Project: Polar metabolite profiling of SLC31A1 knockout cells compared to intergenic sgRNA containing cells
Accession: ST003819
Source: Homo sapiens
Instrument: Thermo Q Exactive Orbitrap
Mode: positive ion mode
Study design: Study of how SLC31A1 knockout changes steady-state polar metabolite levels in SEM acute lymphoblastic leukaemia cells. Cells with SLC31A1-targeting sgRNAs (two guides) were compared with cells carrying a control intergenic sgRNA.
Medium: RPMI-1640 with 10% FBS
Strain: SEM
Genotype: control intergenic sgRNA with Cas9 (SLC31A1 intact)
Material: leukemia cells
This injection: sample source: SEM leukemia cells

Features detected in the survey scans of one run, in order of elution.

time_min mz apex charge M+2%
4.70 184.073 2.6e5 - -
4.70 176.093 2.2e5 - -
4.70 188.092 2.2e5 - -
4.70 218.103 2.2e5 - -
4.70 121.076 1.8e5 - -
4.70 135.055 1.5e5 - -
4.72 162.055 9.5e5 - -
4.72 193.083 1.6e5 - -
4.74 241.154 4.4e5 - -
4.75 180.065 7.0e5 1 -
4.77 90.108 3.7e5 - -
4.79 415.037 2.0e5 - -
4.81 229.154 1.2e5 - -
4.83 192.086 8.0e5 1 -
4.85 201.087 9.9e5 1 -
4.85 124.087 8.4e5 - -
4.85 112.087 3.9e5 - -
4.85 140.082 2.2e5 - -
4.85 184.097 2.0e5 - -
4.85 125.082 1.2e5 - -
4.87 126.101 9.7e5 - -
4.87 414.091 1.3e5 - -
4.87 413.911 1.2e5 - -
4.89 128.101 8.6e5 - -
4.89 414.236 2.9e5 - -
4.89 228.243 1.3e5 - -
4.91 350.986 2.1e5 - -
4.93 111.081 5.4e5 - -
4.93 176.104 1.5e5 - -
4.93 222.122 1.1e5 - -
4.95 202.107 4.7e5 - -
4.98 171.103 1.6e5 - -
5.00 118.065 4.1e5 - -
5.00 810.008 3.6e5 - -
5.00 140.079 3.5e5 - -
5.00 413.960 3.1e5 - -
5.00 129.108 2.2e5 - -
5.00 176.120 1.7e5 - -
5.02 158.090 4.3e5 - -
5.02 217.140 3.2e5 - -
5.02 869.942 2.0e5 - -
5.02 414.058 2.0e5 - -
5.04 255.043 6.0e5 - -
5.04 73.076 4.1e5 - -
5.04 101.071 3.0e5 - -
5.04 97.076 3.0e5 - -
5.04 152.108 2.5e5 - -
5.04 103.054 2.0e5 - -
5.04 131.049 1.7e5 - -
5.04 190.086 1.2e5 - -
5.06 199.116 3.1e5 - -
5.06 572.084 1.7e5 - -
5.06 207.113 1.6e5 - -
5.06 125.097 1.4e5 - -
5.06 98.077 1.1e5 - -
5.08 221.121 7.9e5 - -
5.08 124.085 6.3e5 - -
5.08 414.230 4.9e5 - -
5.08 380.963 4.3e5 - -
5.08 169.084 1.8e5 - -
5.08 178.118 1.7e5 - -
5.08 90.055 1.2e5 - -
5.08 397.981 1.1e5 - -
5.08 129.143 1.1e5 - -
5.10 144.081 1.3e5 - -
5.10 127.098 1.1e5 - -
5.12 231.097 3.9e5 1 -
5.12 114.073 1.6e5 - -
5.14 129.066 8.4e5 - -
5.14 415.972 1.5e5 - -
5.18 98.096 1.5e5 - -
5.20 123.080 5.8e5 - -
5.20 414.042 5.3e5 - -
5.20 413.774 3.7e5 1 -
5.20 103.500 3.1e5 - -
5.20 810.054 2.6e5 - -
5.20 158.110 1.4e5 - -
5.21 379.971 7.0e5 - -
5.21 90.108 4.5e5 - -
5.21 418.008 4.0e5 - -
5.21 810.008 4.0e5 - -
5.21 90.219 1.1e5 - -
5.25 414.028 7.5e5 1 -
5.25 417.996 3.4e5 - -
5.25 158.111 1.3e5 - -
5.29 396.979 4.9e5 - -
5.31 112.087 5.2e5 - -
5.31 136.087 4.4e5 - -
5.31 140.082 4.3e5 - -
5.31 125.082 3.2e5 - -
5.31 241.028 2.3e5 - -
5.31 184.006 2.1e5 - -
5.31 395.994 1.8e5 - -
5.31 90.218 1.5e5 - -
5.35 245.095 1.8e5 - -
5.37 403.005 7.0e5 1 -
5.37 309.126 4.0e5 - -
5.37 198.087 3.7e5 - -
5.37 414.235 3.3e5 - -
5.37 814.973 2.6e5 - -
5.37 415.978 1.2e5 - -
5.39 398.976 4.1e5 - -
5.39 243.060 2.7e5 - -
5.39 335.006 2.6e5 - -
5.39 160.043 1.9e5 - -
5.39 276.071 1.6e5 - -
5.39 155.154 1.4e5 - -
5.39 146.081 1.4e5 - -
5.39 454.054 1.3e5 - -
5.39 199.088 1.1e5 - -
5.41 127.050 6.8e5 - -
5.41 214.071 6.4e5 1 22
5.41 123.055 5.0e5 - -
5.41 199.071 4.8e5 - -
5.41 183.076 3.2e5 - -
5.41 226.132 3.1e5 - -
5.41 184.060 2.9e5 - -
5.41 217.082 2.8e5 - -
5.41 231.061 2.5e5 - -
5.41 180.065 1.8e5 - -
5.41 197.092 1.7e5 - -
5.41 197.056 1.7e5 - -
5.41 275.076 1.6e5 - -
5.41 173.153 1.4e5 - -
5.41 438.060 1.3e5 - -
5.41 238.034 1.2e5 - -
5.43 124.039 5.4e5 - -
5.43 168.066 2.4e5 - -
5.43 257.077 2.1e5 - -
5.43 188.049 1.1e5 - -
5.44 137.071 1.1e6 1 -
5.44 294.154 9.0e5 1 -
5.44 276.144 6.0e5 1 -
5.44 174.090 3.6e5 - -
5.44 274.092 3.4e5 - -
5.44 191.048 2.6e5 - -
5.44 134.081 2.3e5 - -
5.44 247.092 2.1e5 - -
5.44 251.069 1.9e5 - -
5.44 89.071 1.6e5 - -
5.44 166.050 1.4e5 - -
5.46 86.060 1.1e6 - -
5.46 213.087 2.9e5 - -
5.46 158.111 2.2e5 - -
5.46 103.039 1.9e5 - -
5.46 245.077 1.8e5 - -
5.46 248.076 1.6e5 - -
5.46 199.108 1.5e5 - -
5.48 101.071 8.8e5 - -
5.48 98.071 6.8e5 - -
5.48 112.087 5.5e5 - -
5.48 140.082 4.3e5 - -
5.48 447.972 3.1e5 - -
5.48 173.038 2.9e5 - -
5.48 145.097 2.8e5 - -
5.48 154.098 2.7e5 - -
5.48 81.045 2.7e5 - -
5.48 761.586 2.2e5 - -
5.48 185.056 2.1e5 - -
5.48 127.087 2.0e5 - -
5.48 113.071 1.8e5 - -
5.48 85.076 1.8e5 - -
5.48 114.066 1.7e5 - -
5.48 132.096 1.6e5 - -
5.48 152.082 1.5e5 - -
5.48 245.113 1.4e5 - -
5.48 258.097 1.3e5 - -
5.48 378.102 1.1e5 - -
5.50 364.989 4.3e5 - -
5.50 789.617 2.0e5 - -
5.50 144.102 1.6e5 - -
5.50 212.084 1.5e5 - -
5.50 231.076 1.3e5 - -
5.50 286.092 1.2e5 - -
5.52 158.112 2.4e5 - -
5.52 373.168 2.3e5 - -
5.52 82.052 1.5e5 - -
5.52 361.168 1.2e5 - -
5.54 209.092 2.5e5 - -
5.54 139.050 2.5e5 - -
5.54 535.091 1.9e5 - -
5.54 544.033 1.6e5 - -
5.56 192.065 1.8e5 - -
5.56 87.044 1.8e5 - -
5.56 139.112 1.4e5 - -
5.56 136.039 1.1e5 - -
5.58 370.233 2.0e5 - -
5.58 283.092 1.5e5 - -
5.58 133.099 1.5e5 - -
5.58 199.049 1.2e5 - -
5.60 301.048 1.1e6 - -
5.60 230.066 6.6e5 - -
5.60 91.107 4.8e5 - -
5.60 138.122 3.0e5 - -
5.60 377.250 1.8e5 - -
5.60 158.123 1.5e5 - -
5.60 162.112 1.4e5 - -
5.60 207.149 1.3e5 - -
5.60 560.045 1.3e5 - -
5.60 272.041 1.3e5 - -
